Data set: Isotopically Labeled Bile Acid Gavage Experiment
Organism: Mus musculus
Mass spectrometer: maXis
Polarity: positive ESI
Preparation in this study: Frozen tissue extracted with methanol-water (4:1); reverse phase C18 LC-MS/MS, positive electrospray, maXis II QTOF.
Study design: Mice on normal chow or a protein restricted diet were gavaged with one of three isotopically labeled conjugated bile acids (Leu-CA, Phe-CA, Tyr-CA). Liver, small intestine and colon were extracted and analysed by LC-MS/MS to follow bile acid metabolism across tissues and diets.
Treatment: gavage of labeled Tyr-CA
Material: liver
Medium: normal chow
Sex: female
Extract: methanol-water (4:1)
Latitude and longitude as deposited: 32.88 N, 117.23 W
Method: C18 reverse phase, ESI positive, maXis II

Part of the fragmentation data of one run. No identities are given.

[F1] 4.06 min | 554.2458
strong (>30%): 554.2464
medium (5-30%): 518.2189 536.2416 537.2381 538.2369
weak (<5%): 500.2157 516.1990 552.2248

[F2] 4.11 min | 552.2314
strong (>30%): 552.2291
medium (5-30%): 411.2487 534.2181
weak (<5%): 148.0018 385.0448 516.2013

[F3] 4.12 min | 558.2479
strong (>30%): 558.2478
weak (<5%): 201.1203 284.1584 556.2205

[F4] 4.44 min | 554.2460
strong (>30%): 554.2429
medium (5-30%): 536.2421
weak (<5%): 110.0724

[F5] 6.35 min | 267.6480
strong (>30%): 86.0971 104.1056 112.9913 124.9997 136.9309 162.9470 172.9524 180.9575 184.0738 240.1017
medium (5-30%): 98.9841 118.9201 166.0614 186.2231

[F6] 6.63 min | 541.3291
strong (>30%): 104.1071 485.2646
medium (5-30%): 146.9819 184.0725 339.2898 486.2690
weak (<5%): 86.0966 340.2914

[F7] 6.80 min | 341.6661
strong (>30%): 136.9319 154.9423 192.9571 210.9680 239.9951
medium (5-30%): 172.9529 188.0938 190.9640 197.9852 215.9957 228.9799 246.9885 258.0061 296.0185

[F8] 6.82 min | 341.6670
strong (>30%): 136.9309 154.9426 172.9509 239.9950 335.0067
medium (5-30%): 188.0953 192.9591 197.9864 210.9709 221.9828 228.9812 246.9889 258.0028 316.9968

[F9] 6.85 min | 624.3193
strong (>30%): 283.0193 341.3060 622.0282
medium (5-30%): 176.9925 203.0530 265.0084 342.3080 357.0556 443.2534 444.2573 461.2655 540.0047 624.3193
weak (<5%): 558.0153

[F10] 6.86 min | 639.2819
strong (>30%): 341.3061 560.3345 639.2822
medium (5-30%): 122.0613 140.0722 184.0740 188.0909 220.0352 294.0735 334.9999 459.2195 477.2291 495.2375 542.3259

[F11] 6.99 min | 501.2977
strong (>30%): 341.3058 461.2638
medium (5-30%): 120.9661 195.0029 342.3097 381.2983 443.2539 462.2668 477.2284
weak (<5%): 308.9442 495.2411

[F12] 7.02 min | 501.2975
strong (>30%): 341.3066 461.2631
medium (5-30%): 120.9669 195.0028 342.3072 381.2993 443.2525 462.2687
weak (<5%): 145.9988

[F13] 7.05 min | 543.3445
strong (>30%): 104.1073 487.2802
medium (5-30%): 146.9820 341.3058 488.2826
weak (<5%): 86.0968 342.3102 506.3615

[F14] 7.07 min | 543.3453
strong (>30%): 104.1071 487.2802
medium (5-30%): 146.9822 341.3057 488.2837
weak (<5%): 86.0967 342.3095

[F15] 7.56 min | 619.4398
strong (>30%): 477.9895 540.0060
medium (5-30%): 289.9434 331.9515 351.9599 393.9699 413.9767 415.9726 455.9883 457.9825 475.9921 541.0075 558.0186 619.4385

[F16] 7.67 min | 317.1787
strong (>30%): 317.1784
medium (5-30%): 110.9759 146.9935 239.0940

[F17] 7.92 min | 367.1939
strong (>30%): 367.1943
medium (5-30%): 249.0837 309.2776
weak (<5%): 97.9675 133.0318 151.0416 153.0176 191.0381 209.0794 215.0573 237.0758 237.1129 277.1118 310.2844

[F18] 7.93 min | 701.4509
strong (>30%): 373.2120
medium (5-30%): 184.0734 374.2149

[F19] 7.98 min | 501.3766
strong (>30%): 501.3781
medium (5-30%): 123.0420 181.0863 195.1012 235.1319 283.1155 339.2217
weak (<5%): 90.9754 137.0575 211.0963 237.1100 267.1197 351.1801 499.2687

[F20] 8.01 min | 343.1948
strong (>30%): 343.1928
medium (5-30%): 209.0775 229.0744 245.0837 283.2668
weak (<5%): 105.0015 105.0664 123.0416 133.0319 141.0215 181.0870 183.0316 183.0641 263.0918

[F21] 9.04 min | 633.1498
strong (>30%): 633.1491
medium (5-30%): 158.9625 226.9512
weak (<5%): 90.9769 174.9523 184.0739 281.0478 294.8666 309.1324 631.4507

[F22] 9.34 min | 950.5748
strong (>30%): 647.5048 648.5073
medium (5-30%): 188.0918 220.0372 649.5104 866.5392 914.5545
weak (<5%): 152.0727 206.1022 226.9534 263.2375 304.0833 808.5881 867.5280

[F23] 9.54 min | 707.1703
strong (>30%): 184.0735 707.1691
medium (5-30%): 200.9546 226.9513 643.5301
weak (<5%): 123.0452 158.9671 181.0853 195.1017 227.9544 232.9107 362.9290 368.8863 644.5360

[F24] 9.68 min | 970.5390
strong (>30%): 970.5374
medium (5-30%): 290.0411 326.0610 804.5408 808.4815 809.4903 830.5674 832.4894 850.4979 851.4987 900.5445 934.5274 952.5273
weak (<5%): 226.9507

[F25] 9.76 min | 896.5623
strong (>30%): 623.5026 624.5067
medium (5-30%): 176.0926 220.0384 625.5139 826.5307 830.5659 842.5282
weak (<5%): 226.9518 239.2377 313.2750 647.5066 771.4910 831.5671

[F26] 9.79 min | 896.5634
strong (>30%): 599.5049 623.5023 624.5067
medium (5-30%): 146.9817 158.0803 184.0726 220.0371 313.2755 625.5118 643.4694 767.4610 826.5381 830.5655 831.5676

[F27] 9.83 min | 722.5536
strong (>30%): 722.5529
medium (5-30%): 226.9535
weak (<5%): 158.9635 174.9550 184.0760 197.0761 200.9543 216.9246 223.0959 310.9267 378.9106 437.1971 578.5276 685.4268

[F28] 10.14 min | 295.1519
strong (>30%): 90.9768 158.9648 179.0686 237.1094
medium (5-30%): 123.0410 123.0802 135.0035 195.0982 221.1145 226.9513 235.0947 235.1261 238.1296 295.1513

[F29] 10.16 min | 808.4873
strong (>30%): 184.0738 808.4869
medium (5-30%): 167.9800 185.0780 373.2126 487.2233 552.2465
weak (<5%): 146.9815 185.9915 301.2121 415.2228 480.2473 749.5123 806.5656

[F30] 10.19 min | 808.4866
strong (>30%): 184.0739 808.4866
medium (5-30%): 146.9830 167.9805 185.0767 373.2137 487.2246 552.2497
weak (<5%): 185.9916 301.2123 480.2483 625.5173 805.5581
